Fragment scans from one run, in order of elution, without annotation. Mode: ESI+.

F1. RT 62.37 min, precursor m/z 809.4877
strong (>30%): 417.4424 435.4263
medium (5-30%): 183.9886 339.9998 749.5538 792.3541
weak (<5%): 750.5342

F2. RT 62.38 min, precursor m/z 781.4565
strong (>30%): 389.4078 407.4019
medium (5-30%): 184.0130 339.9792 392.3027 656.6746 721.5326 722.5900 763.7706 764.4780

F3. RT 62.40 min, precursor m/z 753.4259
strong (>30%): 361.3002 379.3654 392.2722 393.2798 735.7603 736.4742
medium (5-30%): 339.9853 362.2512 364.2953 612.5535

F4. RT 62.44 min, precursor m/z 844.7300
strong (>30%): 184.0025 703.6862
medium (5-30%): 184.9764 659.6172 825.8311 826.7826

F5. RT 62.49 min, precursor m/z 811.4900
strong (>30%): 417.4370 418.4252 419.4470 435.4336 436.4579 437.4405 794.4719
medium (5-30%): 184.0199 751.5030 793.5991

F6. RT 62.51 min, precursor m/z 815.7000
strong (>30%): 184.0461
medium (5-30%): 392.2875 393.2894 476.4047 477.4027 630.5916 797.7413 798.7420
weak (<5%): 420.3776 424.3934

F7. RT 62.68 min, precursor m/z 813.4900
strong (>30%): 183.9983 437.4560 628.5691
medium (5-30%): 418.4272 419.4484 436.4619 627.5408 753.5600 795.6923 796.4968

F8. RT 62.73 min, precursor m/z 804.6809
strong (>30%): 184.0356 605.6091
medium (5-30%): 619.6816 663.7958 745.5116
weak (<5%): 185.0003 420.3918 533.5741 621.5959 786.5474

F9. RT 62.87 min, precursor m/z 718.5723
strong (>30%): 184.0268 577.5519
medium (5-30%): 700.7957

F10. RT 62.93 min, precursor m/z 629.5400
strong (>30%): 341.3073 342.3211
medium (5-30%): 271.2209 289.2523 343.3168 345.2785
weak (<5%): 163.0860 203.1984 267.2388 611.5466

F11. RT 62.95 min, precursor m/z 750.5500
strong (>30%): 364.2440 387.2869 390.2418 732.5679
medium (5-30%): 184.0124 359.2604 361.2341 365.2426 392.2855 609.5245

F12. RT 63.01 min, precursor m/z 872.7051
strong (>30%): 184.0225
medium (5-30%): 575.4957 599.5934 608.5959 612.5711 687.6467 771.5970 813.7054 855.7222
weak (<5%): 757.6152

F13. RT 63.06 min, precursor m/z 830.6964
strong (>30%): 184.0357 689.6927
medium (5-30%): 668.7996 771.6411

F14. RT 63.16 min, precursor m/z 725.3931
strong (>30%): 351.3268 362.2572 364.2257 365.2229 666.5067 707.6252 708.3910
medium (5-30%): 339.9678 361.3333 706.9196

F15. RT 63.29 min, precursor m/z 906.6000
strong (>30%): 184.0279 646.5922 770.5880
medium (5-30%): 286.9959 633.6330 819.6137 821.6319 846.6230 847.5864 889.8531

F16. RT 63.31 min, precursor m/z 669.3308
strong (>30%): 295.2396 650.6906 651.9835
medium (5-30%): 283.2273 339.9609 544.6029 545.5380
weak (<5%): 277.2330 519.4736 613.5137

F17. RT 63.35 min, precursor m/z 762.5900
strong (>30%): 184.0242 577.5599
medium (5-30%): 185.0089 186.0148 621.6136

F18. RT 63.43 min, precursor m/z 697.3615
strong (>30%): 323.3143 678.7302 679.7335
medium (5-30%): 305.2571 339.9697 680.4227
weak (<5%): 311.2755 573.5251

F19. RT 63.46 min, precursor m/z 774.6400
strong (>30%): 184.0539
medium (5-30%): 385.3496 390.2769 633.6060 731.5585 756.5411
weak (<5%): 589.6688

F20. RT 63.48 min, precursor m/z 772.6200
strong (>30%): 184.0338
medium (5-30%): 631.6083 729.5320
weak (<5%): 194.9911 504.3546 600.5933 754.5626 755.5923

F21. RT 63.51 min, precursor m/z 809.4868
strong (>30%): 417.4307 435.4189
medium (5-30%): 184.0074 339.9672 684.6953 749.5111 750.5260 791.7749 792.4741
weak (<5%): 685.7789

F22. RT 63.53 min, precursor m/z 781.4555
strong (>30%): 389.3783 407.3717
medium (5-30%): 183.9855 339.9662 509.4644 656.6797 721.5270 722.5121 763.8702 764.4980

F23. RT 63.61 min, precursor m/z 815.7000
strong (>30%): 184.0290
medium (5-30%): 630.5794 797.7684
weak (<5%): 757.5775

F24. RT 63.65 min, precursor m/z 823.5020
strong (>30%): 431.4470 449.4437
medium (5-30%): 184.0233 340.0077 549.5128 551.6276 763.6440 764.6567 805.9050 806.5814

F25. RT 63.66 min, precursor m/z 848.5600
strong (>30%): 474.5323 491.5188 492.5186
medium (5-30%): 184.0355 322.0101 473.5069 549.5088 577.5371 747.5793 831.5842

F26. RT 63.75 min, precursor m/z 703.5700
strong (>30%): 184.0250
medium (5-30%): 364.2696 365.2610 685.6100
weak (<5%): 340.2851

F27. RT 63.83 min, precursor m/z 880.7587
strong (>30%): 579.5036 605.5712
medium (5-30%): 581.4921 863.6463
weak (<5%): 606.2486

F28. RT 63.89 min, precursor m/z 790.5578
strong (>30%): 605.6024
medium (5-30%): 184.0559 649.6185
weak (<5%): 521.5372 606.2769

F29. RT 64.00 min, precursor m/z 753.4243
strong (>30%): 361.3136 379.3645 392.2834 393.2881 735.6520 736.4450
medium (5-30%): 340.0788 362.2584 364.2708 612.6238

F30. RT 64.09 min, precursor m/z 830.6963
strong (>30%): 184.0020 689.6928
medium (5-30%): 559.4883 575.5285 668.6809 771.5577 813.7305
weak (<5%): 521.5129 772.6356 830.6881

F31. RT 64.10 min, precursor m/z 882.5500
strong (>30%): 184.0725
medium (5-30%): 455.1959
weak (<5%): 283.0178 511.2559 581.3323

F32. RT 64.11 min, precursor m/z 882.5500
strong (>30%): 508.5434 865.5241
medium (5-30%): 184.0071 507.5460 607.6730 622.4973 864.3200
weak (<5%): 581.4258 606.5851

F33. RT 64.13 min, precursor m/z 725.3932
strong (>30%): 351.3444 362.2623 364.2611 365.2800 666.5273 706.8020 707.7192 708.4318
medium (5-30%): 333.3450 361.2589

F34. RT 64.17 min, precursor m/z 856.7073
strong (>30%): 184.0279
medium (5-30%): 537.5307 554.5163 555.5220 580.6429 581.7015 715.8293 769.5905 797.6136 839.7141

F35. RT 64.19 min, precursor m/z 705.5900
strong (>30%): 184.0193
medium (5-30%): 579.4268 687.6345 705.5942
weak (<5%): 184.9927

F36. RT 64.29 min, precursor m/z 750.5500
strong (>30%): 364.2598 387.2871 390.3042 732.5920
medium (5-30%): 184.0400 359.2536 361.2578 365.2725 392.2919 609.5782

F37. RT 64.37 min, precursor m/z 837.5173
strong (>30%): 445.4983 463.4688
medium (5-30%): 339.9819 652.6439 778.6315 820.4490

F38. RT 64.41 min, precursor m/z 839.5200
strong (>30%): 445.4667 447.4601 463.4532 464.4828 465.4755 654.5845 779.6481 780.6701 822.5793
medium (5-30%): 446.4659

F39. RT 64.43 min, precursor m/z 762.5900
strong (>30%): 184.0142 577.5653
medium (5-30%): 185.0214 186.0087
weak (<5%): 378.3495 621.6676

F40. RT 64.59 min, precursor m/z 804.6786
strong (>30%): 184.0234 605.6014
medium (5-30%): 522.5565 523.5041 533.5559 549.5460 619.6564 663.6263 745.5893 786.8029

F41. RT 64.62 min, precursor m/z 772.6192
strong (>30%): 184.0198
medium (5-30%): 543.4717 631.5724 729.5226
weak (<5%): 515.4814 544.4487 600.5864 713.6396 730.5338 754.7429

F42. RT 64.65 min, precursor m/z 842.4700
strong (>30%): 184.0510 392.3133 521.5148 523.5438 597.5370 825.7427
medium (5-30%): 495.4824 569.5348 575.5695 824.7269

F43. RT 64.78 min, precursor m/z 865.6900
strong (>30%): 197.0071 783.6122 806.6552 833.6882 847.6953
medium (5-30%): 198.0961 509.2726 669.7095 729.4644 834.8050

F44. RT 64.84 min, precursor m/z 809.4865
strong (>30%): 184.0526 417.4546 435.4641 538.5480 749.5646 750.5769
medium (5-30%): 536.5363 537.5626 550.6368 792.5834

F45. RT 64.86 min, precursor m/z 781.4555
strong (>30%): 389.4111 407.4116
medium (5-30%): 482.4584 510.4993 536.6005 640.7445 721.6190 722.5702 763.9416 764.5798

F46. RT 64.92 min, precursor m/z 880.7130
strong (>30%): 184.0482 535.4885 621.5058 821.6718 863.7958
medium (5-30%): 287.1860 579.6002 605.6385 607.5928 623.5691

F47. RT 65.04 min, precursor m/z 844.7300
strong (>30%): 545.4800 573.5240 599.5175 827.7748
medium (5-30%): 183.9970 521.4649 547.4856 549.5188 575.5234 809.7480

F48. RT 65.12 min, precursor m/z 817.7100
strong (>30%): 184.0465
medium (5-30%): 184.9965 632.6241 758.6103 759.6615 799.8092 817.7111
weak (<5%): 552.6621 676.7045 800.7432

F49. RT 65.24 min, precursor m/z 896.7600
strong (>30%): 550.5245 551.5105 879.8154
medium (5-30%): 549.5358 597.5052 599.5375 625.5428 650.5864 651.5651 861.7653

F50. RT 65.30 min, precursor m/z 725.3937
strong (>30%): 351.3413 364.2517 365.2634 666.5376 707.6483 708.3981
medium (5-30%): 333.4053 361.2726 362.2813 706.7866

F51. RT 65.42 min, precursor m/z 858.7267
strong (>30%): 184.0117 559.4937 587.5391 603.5753 841.7778
medium (5-30%): 282.9865 561.5170 573.5162 601.5626 717.7638

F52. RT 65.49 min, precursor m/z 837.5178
strong (>30%): 445.4471 463.4833 652.5761 778.6757
medium (5-30%): 184.0358 340.0381 564.5943 777.6301 819.9054 820.5618

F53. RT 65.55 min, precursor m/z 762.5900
strong (>30%): 184.0101 577.5685
medium (5-30%): 184.9955 186.0138
weak (<5%): 378.3268 621.6049

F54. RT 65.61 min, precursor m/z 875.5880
strong (>30%): 501.5510 519.5661
medium (5-30%): 321.9528 575.6580 576.6213 604.5493 621.4945 647.6185 690.7061 858.8082

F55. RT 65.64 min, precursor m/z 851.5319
strong (>30%): 459.4846 477.5108 551.5543 577.5874 578.6111
medium (5-30%): 523.4998 552.5738 579.5673 791.7197 834.1377

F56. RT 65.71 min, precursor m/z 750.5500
strong (>30%): 364.2690 387.2723 390.2653 732.5836
medium (5-30%): 184.0151 359.2449 361.2521 392.2665 609.5671 707.5629

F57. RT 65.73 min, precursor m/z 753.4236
strong (>30%): 361.2920 392.2597 393.2890 735.6678
medium (5-30%): 362.2676 364.2551 379.3888 612.5920 734.8094 736.3962

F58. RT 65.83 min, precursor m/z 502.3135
strong (>30%): 485.3585
medium (5-30%): 264.2942 361.3453 415.2390 484.3698
weak (<5%): 485.9747

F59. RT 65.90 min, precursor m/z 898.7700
strong (>30%): 881.8143
medium (5-30%): 550.5225 551.5286 576.5386 577.5343 599.5261 625.5720 626.5665 627.5658 653.5803

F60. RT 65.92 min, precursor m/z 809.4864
strong (>30%): 184.0172 417.4374 435.4541 749.5626 750.5916
medium (5-30%): 339.9826 537.5170 538.5339 625.5798 792.3422

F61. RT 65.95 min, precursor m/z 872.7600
strong (>30%): 855.8127
medium (5-30%): 524.5309 525.5428 550.5427 551.5265 573.5448 598.5460 599.5502 601.5817 627.5655

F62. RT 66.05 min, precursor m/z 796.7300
strong (>30%): 496.4716 497.4708 522.4860 523.4841 550.5157 551.5109 579.5527
medium (5-30%): 524.4973 525.4875 779.7404

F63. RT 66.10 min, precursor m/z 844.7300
strong (>30%): 523.4886 827.7642
medium (5-30%): 287.1895 571.5013 577.5480 599.5263
weak (<5%): 184.0069 269.2070 524.1909 659.6430

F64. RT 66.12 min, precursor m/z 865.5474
strong (>30%): 473.5125 491.5276
medium (5-30%): 339.9953 806.7012 848.5471

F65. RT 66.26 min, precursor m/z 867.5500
strong (>30%): 473.5093 474.5264 475.5224 491.5257 492.5312 493.5231 782.5871
medium (5-30%): 340.0327 808.6796 850.5370

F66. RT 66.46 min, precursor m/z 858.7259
strong (>30%): 184.0299 841.7703
medium (5-30%): 282.9932 537.5300 549.5283 577.6351 585.5133 589.5558 599.5268 603.5907

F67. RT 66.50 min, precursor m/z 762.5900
strong (>30%): 184.0145
medium (5-30%): 185.0182 186.0282 577.5496
weak (<5%): 378.2753 621.6041

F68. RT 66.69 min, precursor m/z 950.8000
strong (>30%): 603.5859 604.5909 605.5963 933.8310
medium (5-30%): 649.5405 650.5590 651.5760 915.8353
weak (<5%): 311.2047 312.2245

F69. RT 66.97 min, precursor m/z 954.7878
strong (>30%): 609.5417 625.5294 626.5703 671.6487 672.5639
medium (5-30%): 351.3138 650.6569 673.5671 697.5575 937.8983

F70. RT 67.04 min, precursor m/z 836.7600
strong (>30%): 536.5101 537.5048 550.5380 551.5299 562.5334 563.5484 564.5339 565.5544 651.5830 819.7651

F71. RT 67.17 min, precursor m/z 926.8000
strong (>30%): 909.8464
medium (5-30%): 577.5476 578.5568 579.5558 604.5781 605.5886 626.5668 627.5672 652.5929 653.5879

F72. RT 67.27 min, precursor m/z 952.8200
strong (>30%): 653.5875 935.8389
medium (5-30%): 603.5903 604.5778 605.5826 651.6031 652.5909
weak (<5%): 917.8830 936.4748

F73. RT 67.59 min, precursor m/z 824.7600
strong (>30%): 523.5201 524.5128 525.5010 550.5326 551.5230 578.5710 579.5474
medium (5-30%): 549.5436 577.5673 807.7665

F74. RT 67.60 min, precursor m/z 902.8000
strong (>30%): 602.5765 603.5820 604.5854 605.5963 885.8553
medium (5-30%): 579.5912 601.5656 647.5951 867.8645
weak (<5%): 578.6371

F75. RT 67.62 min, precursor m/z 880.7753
strong (>30%): 535.5392 597.5143 598.5243 625.5510 626.5540
medium (5-30%): 599.5284 600.5598 623.5414 624.5580 863.7816

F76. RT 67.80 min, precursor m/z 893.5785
strong (>30%): 501.5522 519.5751
medium (5-30%): 339.9853 876.5618
weak (<5%): 611.5593 636.6805 808.7222

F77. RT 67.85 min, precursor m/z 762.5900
strong (>30%): 184.0159
medium (5-30%): 185.0061 186.0368 577.5679
weak (<5%): 378.2853

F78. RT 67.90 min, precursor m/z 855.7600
strong (>30%): 509.5295 510.5150 572.5121 597.5190 598.5317 599.5267 600.5328 838.8008
medium (5-30%): 571.5150 573.5244

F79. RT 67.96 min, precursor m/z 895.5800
strong (>30%): 501.5422 503.5968 519.5527 520.6695 521.6742 878.7136
medium (5-30%): 340.0062 502.5880 550.6011 612.6224

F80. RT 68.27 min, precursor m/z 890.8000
strong (>30%): 590.6008 591.5898 604.6069 605.6069 873.8533
medium (5-30%): 576.5518 577.5686 589.5808 603.5795 619.5931

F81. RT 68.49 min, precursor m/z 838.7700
strong (>30%): 538.5385 539.5431 552.5568 553.5673 564.5485 565.5454 579.5676
medium (5-30%): 551.5323 563.5475 578.5901

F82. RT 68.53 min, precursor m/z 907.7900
strong (>30%): 625.5422
medium (5-30%): 311.2054 579.5549 603.5103 623.5474 647.5316 649.5951 650.5416 651.6101 889.8999

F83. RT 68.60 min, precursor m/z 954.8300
strong (>30%): 937.8779
medium (5-30%): 605.6198 606.6094 607.6040 627.5718 652.6153 653.6102 654.6121 655.6088 681.6261

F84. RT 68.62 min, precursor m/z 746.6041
strong (>30%): 184.0013 605.5803
medium (5-30%): 703.5051
weak (<5%): 184.8396

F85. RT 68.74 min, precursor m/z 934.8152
strong (>30%): 589.6358 651.5728 652.5554 674.6284 675.6897 917.8336
medium (5-30%): 283.0056 287.0314 626.5990 649.5383

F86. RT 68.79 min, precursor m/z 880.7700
strong (>30%): 599.5468 623.5404 625.5497
medium (5-30%): 577.5674 579.5669 580.5718 581.5591 606.6087 607.5892 863.8338

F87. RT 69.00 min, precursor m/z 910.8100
strong (>30%): 626.5351 650.5183 910.8218
medium (5-30%): 282.9465 579.6208 580.5932 625.5721 627.5381 628.6043 892.8159

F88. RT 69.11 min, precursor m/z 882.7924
strong (>30%): 537.5506 599.5402 600.5359 625.5556 626.5632
medium (5-30%): 577.5756 578.5725 609.5646 627.5778 865.8968

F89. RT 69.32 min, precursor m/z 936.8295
strong (>30%): 589.5634 676.6093 919.9412
medium (5-30%): 283.0150 637.6888 651.5597 652.5910 654.6794 677.6192 918.9029

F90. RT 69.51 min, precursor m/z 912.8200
strong (>30%): 283.0111 627.6208 628.6204 652.6224 894.8693 895.8850 912.8121
medium (5-30%): 606.7007 630.6142 651.5547

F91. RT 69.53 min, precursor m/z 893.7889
strong (>30%): 563.5864 611.5735
medium (5-30%): 313.2266 592.5704 593.5874 594.5871 637.5982 651.5737 653.6011 875.8291

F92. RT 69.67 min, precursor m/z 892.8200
strong (>30%): 578.5733 579.5781 591.5842 592.5901 593.5858 605.5953 619.6047 875.8524
medium (5-30%): 604.5881 607.6070

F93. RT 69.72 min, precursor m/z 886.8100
strong (>30%): 869.8344
medium (5-30%): 282.9746 537.5733 538.5621 539.5494 587.5867 612.5870 613.6038 627.6063 868.8378

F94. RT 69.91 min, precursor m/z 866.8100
strong (>30%): 564.5650 565.5607 566.5667 567.5613 578.5751 579.5757 592.5956 593.5932
medium (5-30%): 581.5670 849.8302

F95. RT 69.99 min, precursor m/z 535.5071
strong (>30%): 281.1487 289.2270 307.2601 519.2276
medium (5-30%): 135.0887 225.1901 503.1169 517.5234 526.8284 535.5071

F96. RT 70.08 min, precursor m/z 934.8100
strong (>30%): 605.5693 606.7521 625.6849 633.7849 634.6518 635.6108 649.6050 650.6055 653.6245 917.9177

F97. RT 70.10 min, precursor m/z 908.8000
strong (>30%): 578.6946 579.6426 580.5800 605.6193 606.5888 607.6370 608.6122 609.6854 627.5930 891.8535

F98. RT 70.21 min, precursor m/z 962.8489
strong (>30%): 617.6074 679.6677 680.6616 945.9359
medium (5-30%): 624.6409 626.5098 652.6799 677.6094 678.6688 682.6498

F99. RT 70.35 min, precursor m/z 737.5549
strong (>30%): 263.2737 719.6406
medium (5-30%): 184.1221 186.1146 475.3516 597.6407 601.4816 613.8382 663.6024 720.5790

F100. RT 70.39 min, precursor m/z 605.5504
strong (>30%): 265.2360 267.2410
medium (5-30%): 135.0534 247.2253 249.2318 266.2087 293.2693 321.2800 341.3058 531.5597

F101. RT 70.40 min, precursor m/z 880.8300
strong (>30%): 578.5977 579.5795 580.5852 581.5688 606.6198 607.5981
medium (5-30%): 552.5646 577.5963 605.6174 863.8699

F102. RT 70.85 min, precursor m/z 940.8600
strong (>30%): 922.8413 923.8793 940.8522
medium (5-30%): 592.7917 593.5878 613.6650 641.6055 655.5186 656.6791 684.7379

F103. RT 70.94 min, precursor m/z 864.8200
strong (>30%): 563.5310 565.5515 577.5878 591.5606 847.8922
medium (5-30%): 551.5198 564.5845 579.5765 590.6149 605.5768

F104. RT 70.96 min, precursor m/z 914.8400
strong (>30%): 897.8950 914.8521
medium (5-30%): 283.0030 587.6431 608.6686 629.6741 630.5773 631.5132 654.6855 896.9445

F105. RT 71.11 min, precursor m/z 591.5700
strong (>30%): 253.2539 265.2443 279.2298 289.3256 307.2742 309.2954 323.3707 335.3076 517.5862 574.4849

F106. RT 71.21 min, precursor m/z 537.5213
strong (>30%): 225.2705 281.2175 520.2030
medium (5-30%): 141.1153 155.0818 263.3192 297.2344 504.1891 519.5369 521.2056

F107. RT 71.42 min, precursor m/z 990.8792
strong (>30%): 645.7624 708.7276 709.9669 973.9301
medium (5-30%): 624.7006 626.6264 652.6546 691.6036 707.6677 710.7822

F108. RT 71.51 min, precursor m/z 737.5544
strong (>30%): 184.1178 263.1886 663.5248 664.5800 719.7376
medium (5-30%): 186.1027 475.4207 613.5570 625.5778 679.5894

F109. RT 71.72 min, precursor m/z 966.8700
strong (>30%): 949.9092
medium (5-30%): 313.2724 619.7283 620.9128 666.7291 682.6237 693.6853 881.8481 948.9565
weak (<5%): 621.7332

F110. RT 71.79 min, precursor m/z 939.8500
strong (>30%): 593.7556 594.6549 922.7590
medium (5-30%): 626.6224 627.6636 654.6111 655.6578 656.6385 657.7786 679.6102

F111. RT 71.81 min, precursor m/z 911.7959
strong (>30%): 627.6060 629.6132
medium (5-30%): 599.5587 601.5967 605.6086 651.6130 655.6292
weak (<5%): 283.0392 607.6163

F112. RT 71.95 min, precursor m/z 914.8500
strong (>30%): 283.0634 628.6202 629.5939 630.6277 631.6473 632.6415 654.7046 658.6582 897.9890
medium (5-30%): 657.7482

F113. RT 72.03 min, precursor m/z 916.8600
strong (>30%): 899.9266 916.8508
medium (5-30%): 603.5310 617.6703 619.6235 632.7784 633.6268 634.6251 660.7160 898.8915

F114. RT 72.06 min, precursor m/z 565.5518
strong (>30%): 253.1805 281.2381 297.2203 309.2375 547.4405
medium (5-30%): 155.1317 169.1937 183.2228 239.2475 548.4520

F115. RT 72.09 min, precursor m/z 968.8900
strong (>30%): 950.8101 952.0060
medium (5-30%): 619.7599 620.7169 621.6774 684.7065 687.6924 695.7908 883.8414 909.5446

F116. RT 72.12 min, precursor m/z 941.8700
strong (>30%): 924.9088
medium (5-30%): 593.6921 594.7168 613.6292 640.8332 654.6274 657.6661 659.6346 685.6613 923.8448

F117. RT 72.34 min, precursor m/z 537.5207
strong (>30%): 225.1960 281.2325 504.1249 520.2313
medium (5-30%): 155.1246 263.2160 297.3116 505.1519 519.3637 521.1677

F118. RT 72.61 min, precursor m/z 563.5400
strong (>30%): 289.2717 307.2777
medium (5-30%): 135.0486 137.1167 149.1023 163.1604 177.1736 263.3049 281.2561 297.3524

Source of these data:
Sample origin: Homo sapiens
MS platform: LTQ Orbitrap Velos
Preparation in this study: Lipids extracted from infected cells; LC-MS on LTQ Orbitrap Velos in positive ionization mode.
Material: cells
Strain: 2B4
Method: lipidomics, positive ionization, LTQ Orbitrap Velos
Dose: MOI 5
Treatment: icSARS-CoV infection
Time: 24 h post-infection
Title: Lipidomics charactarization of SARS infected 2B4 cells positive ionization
